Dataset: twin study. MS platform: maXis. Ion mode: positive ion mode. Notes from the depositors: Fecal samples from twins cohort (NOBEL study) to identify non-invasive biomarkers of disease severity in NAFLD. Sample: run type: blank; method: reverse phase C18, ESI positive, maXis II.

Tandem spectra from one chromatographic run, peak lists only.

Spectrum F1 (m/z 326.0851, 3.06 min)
123.0249  100.0
188.0655  36.1
326.0831  31.7
216.0624  31.3
269.0860  18.1
191.0824  15.0
81.0694  14.1
216.0898  14.1
224.1019  14.1
265.1796  14.1
130.0632  13.7
165.1562  12.8
302.9995  12.8
217.0582  12.3

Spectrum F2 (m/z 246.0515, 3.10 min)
246.0520  100.0
233.1263  51.5
186.0029  39.7
145.8217  38.2
199.0860  38.2
224.1218  36.8
110.0913  33.8
106.0864  30.9
203.0943  29.4
131.0884  26.5
163.1487  23.5
241.0515  23.5
225.1576  22.1

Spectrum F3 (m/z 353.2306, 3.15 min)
353.2297  100.0
93.0658  9.8
237.1437  9.8
111.0887  8.7
310.1130  8.4
319.1941  8.4
205.1402  7.7
105.0692  7.3
351.1707  7.3
130.0764  7.0
305.1361  6.6
135.1176  6.3
293.0038  5.9
138.0553  5.6

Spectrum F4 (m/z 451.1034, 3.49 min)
451.1019  100.0
406.0792  44.4
407.0795  11.0
371.0737  5.2
193.0858  4.6
191.0715  4.0
434.0717  3.8
373.0870  3.1
402.0997  3.0
190.0681  2.9
338.0771  2.7
222.0373  2.6
192.0793  2.6
401.0982  2.4

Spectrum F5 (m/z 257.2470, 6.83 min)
257.2485  100.0
219.2103  8.6
171.1360  7.9
101.0569  7.2
191.1733  7.2
97.1026  6.6
87.0438  6.1
166.0424  5.7
111.1151  5.5
163.1482  5.3
215.1943  5.3
85.0653  4.8
153.1277  4.6
175.0276  4.6

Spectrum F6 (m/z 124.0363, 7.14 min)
124.0867  100.0
124.0342  31.8
123.0815  10.1
124.0049  10.1

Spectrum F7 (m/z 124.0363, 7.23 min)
124.0341  100.0
83.0603  63.2
84.0454  38.2
80.0488  26.5

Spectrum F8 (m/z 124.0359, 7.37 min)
124.0343  100.0
106.0248  29.0
83.0596  25.2
122.0811  20.6
88.1162  19.6

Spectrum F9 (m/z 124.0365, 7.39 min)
124.0378  100.0
97.0119  34.1
119.9497  19.8

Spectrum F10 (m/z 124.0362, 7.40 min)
124.0873  100.0
124.0357  29.6
123.0795  15.2
123.9676  6.7

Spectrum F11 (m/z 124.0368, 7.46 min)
124.0865  100.0
124.0384  26.2
123.0839  10.4
124.0067  4.1

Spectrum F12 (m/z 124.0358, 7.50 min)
124.0380  100.0
96.0489  23.1
97.0210  23.1
83.0615  15.6
114.0566  14.4
84.0427  6.9

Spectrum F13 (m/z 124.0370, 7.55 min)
124.0882  100.0
124.0387  18.3
123.0793  10.8
123.9669  9.7

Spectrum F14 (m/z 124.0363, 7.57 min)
124.0340  100.0
84.0556  20.9
99.9500  11.4

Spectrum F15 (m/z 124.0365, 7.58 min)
124.0353  100.0
96.0443  35.3
83.0602  20.0

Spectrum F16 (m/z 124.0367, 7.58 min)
124.0370  100.0
95.0878  23.9
115.9659  21.8
83.0636  19.6

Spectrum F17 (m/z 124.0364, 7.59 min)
98.0094  100.0
106.0146  62.2
97.0081  37.8

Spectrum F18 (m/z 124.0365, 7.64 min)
124.0367  100.0
84.0590  36.2
83.0607  32.8
77.9466  31.0
107.0598  31.0

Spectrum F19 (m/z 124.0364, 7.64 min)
124.0356  100.0
97.0085  29.6
82.0673  22.2

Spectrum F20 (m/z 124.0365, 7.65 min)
124.0372  100.0
107.0607  22.2
97.0127  17.8
100.9484  13.3

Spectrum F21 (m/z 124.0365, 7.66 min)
124.0373  100.0
116.9688  33.8

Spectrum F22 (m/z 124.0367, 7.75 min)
124.0353  100.0
84.0466  35.7

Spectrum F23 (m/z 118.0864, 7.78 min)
118.0875  100.0
103.9512  11.4
94.9427  5.1

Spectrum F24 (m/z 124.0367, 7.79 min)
124.0397  100.0
115.9644  17.0

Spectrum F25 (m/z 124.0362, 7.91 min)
97.0733  100.0

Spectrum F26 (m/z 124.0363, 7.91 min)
124.0356  100.0
101.5121  53.7

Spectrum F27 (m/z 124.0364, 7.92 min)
124.0347  100.0
83.0665  41.8

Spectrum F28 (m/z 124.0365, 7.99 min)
124.0385  100.0
107.0182  50.0

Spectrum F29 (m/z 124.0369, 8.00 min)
124.0367  100.0
84.0535  54.2

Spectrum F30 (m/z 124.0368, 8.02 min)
124.0865  100.0
124.0350  20.2
123.0900  10.5
123.9644  7.4

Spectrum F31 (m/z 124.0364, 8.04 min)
124.0348  100.0
83.0575  38.3

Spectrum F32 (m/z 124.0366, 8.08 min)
124.0862  100.0
124.0421  14.2
123.0928  10.9

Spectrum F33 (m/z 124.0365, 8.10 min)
124.0383  100.0
78.9971  35.4
88.0063  34.2

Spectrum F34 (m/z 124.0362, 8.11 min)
124.0389  100.0
107.0091  54.8

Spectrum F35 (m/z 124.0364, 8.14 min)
124.0866  100.0
124.0365  12.3
123.0903  6.4

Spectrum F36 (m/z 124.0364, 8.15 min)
124.0363  100.0
83.0630  23.4

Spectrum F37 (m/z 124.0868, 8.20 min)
124.0876  100.0
83.0637  4.7

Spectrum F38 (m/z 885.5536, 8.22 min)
885.5570  100.0
607.2564  75.3
547.2370  73.6
548.2373  29.5
608.2574  23.3
606.2485  15.9
474.2052  15.7
519.2181  9.0
579.2557  8.9
447.2197  7.8
445.1985  7.5
473.2064  7.5
419.2206  6.7
417.1721  6.5

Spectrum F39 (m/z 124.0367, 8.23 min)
124.0870  100.0
124.0372  10.1

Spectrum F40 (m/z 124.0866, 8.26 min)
124.0875  100.0
124.0345  18.9
123.0918  2.7
123.9606  2.7

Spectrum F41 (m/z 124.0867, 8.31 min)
124.0864  100.0
83.0558  4.7

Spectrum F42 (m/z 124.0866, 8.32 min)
124.0877  100.0
83.0583  3.4

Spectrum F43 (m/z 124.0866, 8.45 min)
124.0873  100.0
83.0596  4.4

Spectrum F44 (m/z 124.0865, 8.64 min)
124.0864  100.0
83.0607  4.3

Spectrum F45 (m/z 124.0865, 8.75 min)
124.0861  100.0
83.0549  6.8

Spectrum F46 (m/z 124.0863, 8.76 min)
124.0885  100.0
82.0650  6.2

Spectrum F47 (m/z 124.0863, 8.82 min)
124.0865  100.0
123.0803  12.6
124.0372  5.3

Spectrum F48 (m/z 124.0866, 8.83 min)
124.0866  100.0
83.0603  5.0

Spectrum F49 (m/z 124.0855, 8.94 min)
124.0860  100.0
84.0596  7.8
84.0404  5.5

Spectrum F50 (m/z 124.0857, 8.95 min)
124.0864  100.0
124.0357  19.6
123.0895  8.8
123.9633  3.5

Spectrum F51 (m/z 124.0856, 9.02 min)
124.0854  100.0
78.0358  4.3
84.0451  3.6
107.0591  1.6

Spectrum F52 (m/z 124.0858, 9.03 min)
124.0864  100.0
106.0642  4.7
79.0551  3.7

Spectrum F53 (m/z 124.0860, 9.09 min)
124.0864  100.0
83.0545  4.1

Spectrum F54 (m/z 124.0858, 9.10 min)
124.0871  100.0
84.0424  4.0
107.0690  3.0

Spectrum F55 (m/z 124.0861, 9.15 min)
124.0856  100.0
84.0325  4.6

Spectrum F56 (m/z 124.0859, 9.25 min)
124.0847  100.0
107.0561  2.1
83.0592  1.2

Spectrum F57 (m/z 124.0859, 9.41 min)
124.0862  100.0
107.0580  4.6

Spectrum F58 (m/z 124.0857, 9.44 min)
124.0853  100.0
83.0602  3.6
97.0992  2.9

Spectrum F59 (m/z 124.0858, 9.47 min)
124.0862  100.0
108.0669  2.8

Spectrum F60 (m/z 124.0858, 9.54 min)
124.0856  100.0
83.0640  3.2
81.0706  2.7

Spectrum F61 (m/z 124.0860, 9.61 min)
124.0860  100.0
84.0530  10.4

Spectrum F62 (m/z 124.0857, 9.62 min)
124.0861  100.0
83.0616  4.7

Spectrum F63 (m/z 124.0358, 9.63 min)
124.0861  100.0
124.0374  22.2
123.0922  19.9

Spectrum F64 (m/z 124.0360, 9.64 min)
124.0360  100.0
83.0586  32.9
85.0398  26.8

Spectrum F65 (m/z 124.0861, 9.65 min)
124.0858  100.0
83.0599  1.5

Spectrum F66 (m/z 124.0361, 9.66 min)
124.0369  100.0
107.0630  77.2

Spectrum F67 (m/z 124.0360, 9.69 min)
124.0387  100.0
108.0443  28.6
96.0512  25.7

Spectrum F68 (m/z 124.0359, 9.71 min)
124.0856  100.0
124.0342  20.2
123.0904  15.7
123.1474  3.0

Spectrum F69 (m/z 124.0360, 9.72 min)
124.0357  100.0
83.0585  39.2

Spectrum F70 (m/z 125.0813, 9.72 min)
125.0819  100.0
84.0602  8.3

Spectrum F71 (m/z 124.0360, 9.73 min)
124.0361  100.0
80.0456  27.0
83.0638  23.6

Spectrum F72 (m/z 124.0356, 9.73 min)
124.0351  100.0
84.0365  12.2

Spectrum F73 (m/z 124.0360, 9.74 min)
124.0876  100.0
123.0906  19.6
124.0339  16.0
123.0743  4.8

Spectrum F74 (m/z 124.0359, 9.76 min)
83.0579  100.0
124.0361  82.7
97.0738  34.6

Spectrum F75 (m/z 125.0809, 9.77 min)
125.0803  100.0
83.0634  15.1

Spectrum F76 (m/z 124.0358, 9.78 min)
124.0358  100.0
83.0566  17.5
107.0519  14.2

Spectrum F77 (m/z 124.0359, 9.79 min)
124.0362  100.0
83.0595  39.7
107.0443  27.8
84.0529  18.3

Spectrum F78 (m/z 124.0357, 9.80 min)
124.0334  100.0
94.0267  50.9

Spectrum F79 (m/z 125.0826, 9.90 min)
83.0610  100.0

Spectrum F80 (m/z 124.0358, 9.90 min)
124.0354  100.0
100.9480  15.4

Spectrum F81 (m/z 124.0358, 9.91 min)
124.0863  100.0
124.0371  32.6
123.0866  4.9

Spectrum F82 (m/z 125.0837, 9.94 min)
124.0867  100.0
124.0363  30.4
125.0838  24.0

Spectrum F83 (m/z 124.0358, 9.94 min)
124.0377  100.0
83.0606  10.1

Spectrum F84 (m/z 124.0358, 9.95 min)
124.0359  100.0
83.0590  19.2

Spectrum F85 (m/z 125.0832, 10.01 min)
107.0606  100.0
83.0589  96.1
84.0414  68.0
